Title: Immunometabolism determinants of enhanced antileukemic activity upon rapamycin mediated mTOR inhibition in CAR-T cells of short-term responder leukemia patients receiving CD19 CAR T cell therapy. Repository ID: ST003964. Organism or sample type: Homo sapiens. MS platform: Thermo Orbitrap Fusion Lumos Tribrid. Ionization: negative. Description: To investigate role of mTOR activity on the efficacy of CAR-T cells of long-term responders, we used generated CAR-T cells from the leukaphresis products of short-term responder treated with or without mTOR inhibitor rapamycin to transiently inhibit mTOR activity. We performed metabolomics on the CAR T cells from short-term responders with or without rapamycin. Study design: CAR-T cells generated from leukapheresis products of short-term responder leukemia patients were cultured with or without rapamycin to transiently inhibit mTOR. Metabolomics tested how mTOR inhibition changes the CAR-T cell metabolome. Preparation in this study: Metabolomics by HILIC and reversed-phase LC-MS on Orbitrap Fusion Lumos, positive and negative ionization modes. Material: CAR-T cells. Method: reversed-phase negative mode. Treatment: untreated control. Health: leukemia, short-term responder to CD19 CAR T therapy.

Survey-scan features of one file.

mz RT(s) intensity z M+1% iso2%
702.6504 4 6.1e5 1 28 39
292.8691 4 5.3e5 - - -
309.8660 4 4.3e5 - - -
768.6371 4 3.9e5 1 22 34
280.8687 4 3.8e5 - - -
671.6488 4 3.2e5 - - -
407.7930 4 3.0e5 - - -
103.9202 4 2.7e5 - - -
670.6581 4 2.6e5 - - -
479.7969 4 2.6e5 - - -
848.5804 4 2.5e5 - - -
550.7281 4 2.3e5 - - -
674.6543 4 2.2e5 1 29 33
338.8402 4 2.2e5 - - -
667.6530 4 2.1e5 - - -
770.5836 4 2.1e5 - - -
484.7709 4 2.1e5 - - -
307.8670 4 2.0e5 - - -
439.8080 4 2.0e5 - - -
322.8732 4 2.0e5 - - -
551.7266 4 2.0e5 - - -
384.8459 4 1.8e5 - - -
339.8587 4 1.8e5 - - -
621.7108 4 1.8e5 - - -
817.5781 4 1.8e5 1 42 39
422.7985 4 1.8e5 - - -
669.6540 4 1.7e5 - - -
406.8107 4 1.7e5 - - -
978.4768 4 1.5e5 1 40 46
584.6959 4 1.4e5 1 45 -
766.6413 4 1.3e5 - - -
332.8685 4 1.2e5 - - -
539.7328 4 1.2e5 - - -
303.8616 4 1.1e5 - - -
296.8194 4 1.1e5 - - -
708.6566 4 1.1e5 - - -
560.6846 4 1.0e5 - - -
611.6628 4 1.0e5 - - -
423.7978 4 1.0e5 - - -
398.7601 4 1.0e5 - - -
333.8589 4 9.9e4 - - -
612.7479 4 9.7e4 - - -
150.9157 4 9.2e4 - - -
920.5106 4 9.1e4 - - -
815.5818 4 9.0e4 1 59 -
238.9156 4 8.6e4 - - -
143.9390 4 8.3e4 - - -
490.7610 4 8.2e4 - - -
729.5984 4 7.8e4 - - -
840.5658 4 7.4e4 - - -
172.9579 4 7.0e4 - - -
196.9214 4 6.9e4 - - -
558.7159 4 5.2e5 1 22 19
145.9418 4 5.1e5 1 10 58
342.8244 4 2.4e5 - - -
620.7119 4 2.2e5 - - -
918.5102 4 2.1e5 - - -
105.9359 4 1.9e5 - - -
100.9535 4 1.9e5 - - -
567.7269 4 1.8e5 - - -
187.9290 4 1.6e5 - - -
333.8671 4 1.5e5 - - -
562.7264 4 1.5e5 1 30 38
588.6907 4 1.5e5 - - -
385.8447 4 1.4e5 - - -
237.8977 4 1.4e5 - - -
353.8491 4 1.3e5 - - -
485.7692 4 1.3e5 - - -
916.5145 4 1.1e5 1 71 -
231.8949 4 9.9e4 - - -
101.9519 4 9.5e4 - - -
587.6924 4 9.3e4 - - -
403.8498 4 7.8e4 - - -
590.6867 4 7.3e4 - - -
731.6257 4 7.1e4 - - -
561.7145 4 7.0e4 - - -
404.8465 5 6.6e5 1 11 -
349.8670 5 4.0e5 1 12 -
196.8943 5 3.7e5 - - -
416.7970 5 2.9e5 1 18 -
474.7811 5 2.7e5 1 51 -
466.8166 5 2.1e5 - - -
654.6785 5 1.4e5 1 30 39
474.7597 5 1.4e5 - - -
152.9046 5 9.4e4 - - -
470.7652 5 7.3e4 - - -
337.8226 5 7.0e4 - - -
348.8951 5 6.9e4 - - -
344.8665 6 3.4e5 - - -
472.7607 6 3.1e5 - - -
320.8866 6 2.3e5 - - -
544.6906 6 2.0e5 - - -
298.8352 6 1.7e5 - - -
618.7645 6 1.6e5 - - -
190.9189 6 1.4e5 - - -
325.8334 6 1.2e5 - - -
546.6891 6 8.7e4 - - -
339.8387 6 7.5e4 - - -
414.8017 6 6.8e4 - - -
300.8322 6 6.8e4 - - -
